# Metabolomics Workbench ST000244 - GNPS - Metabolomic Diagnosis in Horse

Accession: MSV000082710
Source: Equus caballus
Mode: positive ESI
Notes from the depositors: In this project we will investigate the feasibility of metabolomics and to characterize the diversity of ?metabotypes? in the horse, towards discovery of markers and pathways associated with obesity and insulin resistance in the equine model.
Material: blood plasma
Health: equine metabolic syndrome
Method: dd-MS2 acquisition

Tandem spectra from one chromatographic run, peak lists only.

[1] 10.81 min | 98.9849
Abundant (over 40%): [57.046,98.985]

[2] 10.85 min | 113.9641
Abundant (over 40%): [71.030,80.035]

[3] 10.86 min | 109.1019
Abundant (over 40%): [87.005]
Less abundant (10 to 40%): [96.010]
Low abundance (up to 10%): [67.055,86.007,109.102]

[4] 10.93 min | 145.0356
Abundant (over 40%): [121.967]
Less abundant (10 to 40%): [62.930,81.015,90.020,122.020]
Low abundance (up to 10%): [85.040]

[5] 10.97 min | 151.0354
Abundant (over 40%): [87.005,88.005,97.010]
Less abundant (10 to 40%): [96.010,106.015,111.021]
Low abundance (up to 10%): [113.964,115.964,131.975,138.980]

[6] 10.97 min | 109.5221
Abundant (over 40%): [87.005]
Less abundant (10 to 40%): [96.010]
Low abundance (up to 10%): [86.007]

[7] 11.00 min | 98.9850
Abundant (over 40%): [57.046,98.985]

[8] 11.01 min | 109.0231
Abundant (over 40%): [87.004]
Less abundant (10 to 40%): [96.010]
Low abundance (up to 10%): [77.999,86.007]

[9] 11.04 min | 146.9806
Abundant (over 40%): [123.965]
Less abundant (10 to 40%): [64.928,124.015]
Low abundance (up to 10%): [92.019,142.026,146.981]

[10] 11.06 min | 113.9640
Abundant (over 40%): [71.030,80.035]
Low abundance (up to 10%): [62.025]

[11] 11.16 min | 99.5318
Abundant (over 40%): [57.046]

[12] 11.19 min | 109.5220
Abundant (over 40%): [87.005]
Less abundant (10 to 40%): [96.010]
Low abundance (up to 10%): [86.007]

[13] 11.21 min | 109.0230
Abundant (over 40%): [87.005]
Less abundant (10 to 40%): [96.010]
Low abundance (up to 10%): [77.999,86.007]

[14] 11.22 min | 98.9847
Abundant (over 40%): [57.046,98.985]

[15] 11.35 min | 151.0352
Abundant (over 40%): [87.005,88.005,97.010]
Less abundant (10 to 40%): [106.015,111.021]
Low abundance (up to 10%): [78.999,96.010,115.964,133.975,138.980]

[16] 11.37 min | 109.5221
Abundant (over 40%): [87.005]
Less abundant (10 to 40%): [96.010]
Low abundance (up to 10%): [77.999,86.007]

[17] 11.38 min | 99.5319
Abundant (over 40%): [57.046]

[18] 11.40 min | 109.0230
Abundant (over 40%): [87.005]
Less abundant (10 to 40%): [96.010]
Low abundance (up to 10%): [77.999,86.007]

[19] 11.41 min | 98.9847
Abundant (over 40%): [57.046,98.985]

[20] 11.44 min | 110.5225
Abundant (over 40%): [87.005]
Less abundant (10 to 40%): [96.010,97.010]
Low abundance (up to 10%): [77.999,88.005]

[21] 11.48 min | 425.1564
Abundant (over 40%): [425.156]
Less abundant (10 to 40%): [86.097,321.226]
Low abundance (up to 10%): [54.064,220.935]

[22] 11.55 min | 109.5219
Abundant (over 40%): [87.005]
Less abundant (10 to 40%): [96.010]
Low abundance (up to 10%): [77.999]

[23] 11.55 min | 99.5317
Abundant (over 40%): [57.046]

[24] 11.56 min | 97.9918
Abundant (over 40%): [56.050,57.046]
Low abundance (up to 10%): [56.966,58.029]

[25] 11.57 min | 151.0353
Abundant (over 40%): [88.005,97.010]
Less abundant (10 to 40%): [87.005,106.015,111.021,115.965]
Low abundance (up to 10%): [78.999,96.010,133.975,138.980]

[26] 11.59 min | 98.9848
Abundant (over 40%): [57.046,98.985]

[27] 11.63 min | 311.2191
Abundant (over 40%): [311.220]
Low abundance (up to 10%): [52.247,72.428,98.639,109.229,192.301,234.542]

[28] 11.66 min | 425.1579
Abundant (over 40%): [119.050,425.157]
Less abundant (10 to 40%): [86.097,289.106,321.227]
Low abundance (up to 10%): [82.102,126.984,163.016,305.104,337.202]

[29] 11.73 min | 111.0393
Abundant (over 40%): [87.005,97.010]
Less abundant (10 to 40%): [88.005,96.010]
Low abundance (up to 10%): [98.008,106.015]

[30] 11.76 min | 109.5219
Abundant (over 40%): [87.005]
Less abundant (10 to 40%): [96.010]
Low abundance (up to 10%): [86.007]

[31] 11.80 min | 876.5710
Abundant (over 40%): [146.982,625.514]
Less abundant (10 to 40%): [86.097,603.534]
Low abundance (up to 10%): [77.996,164.994,381.799]

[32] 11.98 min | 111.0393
Abundant (over 40%): [87.005,88.005,97.010]
Less abundant (10 to 40%): [96.010,98.008]
Low abundance (up to 10%): [72.938,74.106,89.003,106.016]

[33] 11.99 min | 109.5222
Abundant (over 40%): [87.005]
Less abundant (10 to 40%): [96.010]
Low abundance (up to 10%): [86.007]

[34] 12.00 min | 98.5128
Abundant (over 40%): [57.046]

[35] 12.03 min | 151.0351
Abundant (over 40%): [88.005,97.010]
Less abundant (10 to 40%): [87.005,106.015,111.021]
Low abundance (up to 10%): [78.999,115.964,133.975,138.980]

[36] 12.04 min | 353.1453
Abundant (over 40%): [353.144]
Less abundant (10 to 40%): [91.055]
Low abundance (up to 10%): [73.918,120.068,151.180,156.055,187.205,262.089,341.263]

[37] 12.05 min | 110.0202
Abundant (over 40%): [87.004]
Less abundant (10 to 40%): [88.005,96.010,97.010]
Low abundance (up to 10%): [74.998]

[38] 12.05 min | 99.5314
Abundant (over 40%): [57.045]

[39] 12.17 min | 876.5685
Abundant (over 40%): [146.982,625.517]
Less abundant (10 to 40%): [86.097,603.537,626.519,749.507]
Low abundance (up to 10%): [604.534]

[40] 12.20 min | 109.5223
Abundant (over 40%): [87.005]
Less abundant (10 to 40%): [96.010]
Low abundance (up to 10%): [74.998,86.007]

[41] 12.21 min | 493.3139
Abundant (over 40%): [493.315]
Less abundant (10 to 40%): [184.074]

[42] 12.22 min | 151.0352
Abundant (over 40%): [88.005,97.010]
Less abundant (10 to 40%): [87.005,106.015,111.021]
Low abundance (up to 10%): [79.000,115.965,133.975,138.980]

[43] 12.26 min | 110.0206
Abundant (over 40%): [87.005]
Less abundant (10 to 40%): [88.005,96.010,97.010]
Low abundance (up to 10%): [106.015]

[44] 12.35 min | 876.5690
Abundant (over 40%): [146.982,625.516]
Less abundant (10 to 40%): [86.097,603.534,626.522]
Low abundance (up to 10%): [604.540,749.506]

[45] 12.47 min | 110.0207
Abundant (over 40%): [87.005,97.010]
Less abundant (10 to 40%): [88.005,96.010]
Low abundance (up to 10%): [106.016]

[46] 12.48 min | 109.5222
Abundant (over 40%): [87.005]
Less abundant (10 to 40%): [96.010]
Low abundance (up to 10%): [74.998,84.003,86.007,98.014]

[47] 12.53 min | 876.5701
Abundant (over 40%): [146.982,625.520]
Less abundant (10 to 40%): [86.097,603.538,626.523]

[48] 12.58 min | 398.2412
Abundant (over 40%): [398.242]
Less abundant (10 to 40%): [184.074]
Low abundance (up to 10%): [69.900,125.001,264.269]

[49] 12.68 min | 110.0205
Abundant (over 40%): [87.004,88.005,97.010]
Less abundant (10 to 40%): [74.998,84.004,96.010,106.015]
Low abundance (up to 10%): [77.999,85.032]

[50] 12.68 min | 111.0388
Abundant (over 40%): [88.005,97.010]
Less abundant (10 to 40%): [87.005,89.003,98.008]
Low abundance (up to 10%): [96.010]

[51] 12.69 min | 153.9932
Abundant (over 40%): [90.001,99.006,100.006,113.964,131.975]
Less abundant (10 to 40%): [71.941,72.938,90.948,91.001,113.017]

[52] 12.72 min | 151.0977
Abundant (over 40%): [88.005,97.010]
Less abundant (10 to 40%): [106.015,111.021,133.975]
Low abundance (up to 10%): [78.999,87.005,115.964,116.972,138.980]

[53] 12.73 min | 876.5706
Abundant (over 40%): [146.982,625.516]
Less abundant (10 to 40%): [86.097,603.537,626.520]

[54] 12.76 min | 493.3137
Abundant (over 40%): [493.314]
Less abundant (10 to 40%): [184.073]
Low abundance (up to 10%): [86.097,92.080]

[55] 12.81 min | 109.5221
Abundant (over 40%): [87.005]
Less abundant (10 to 40%): [74.998,96.010]
Low abundance (up to 10%): [71.941,77.999,84.004,86.007,98.014]

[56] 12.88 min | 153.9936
Abundant (over 40%): [90.001,99.007]
Less abundant (10 to 40%): [72.938,90.949,91.001,100.006,113.047,113.964,131.975]
Low abundance (up to 10%): [71.941]

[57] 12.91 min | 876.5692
Abundant (over 40%): [86.097,146.982,625.516]
Less abundant (10 to 40%): [603.532,626.520]
Low abundance (up to 10%): [604.536]

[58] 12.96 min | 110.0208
Abundant (over 40%): [87.005,88.005,97.010]
Less abundant (10 to 40%): [74.999,96.010]
Low abundance (up to 10%): [71.941,74.877,77.999,106.015]

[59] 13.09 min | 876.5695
Abundant (over 40%): [146.982]
Less abundant (10 to 40%): [86.097,603.533,625.516,626.518]
Low abundance (up to 10%): [749.506]

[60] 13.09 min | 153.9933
Abundant (over 40%): [89.003,98.008]
Less abundant (10 to 40%): [90.001,99.007,101.011,107.013,112.018,117.960,135.970]
Low abundance (up to 10%): [140.976]
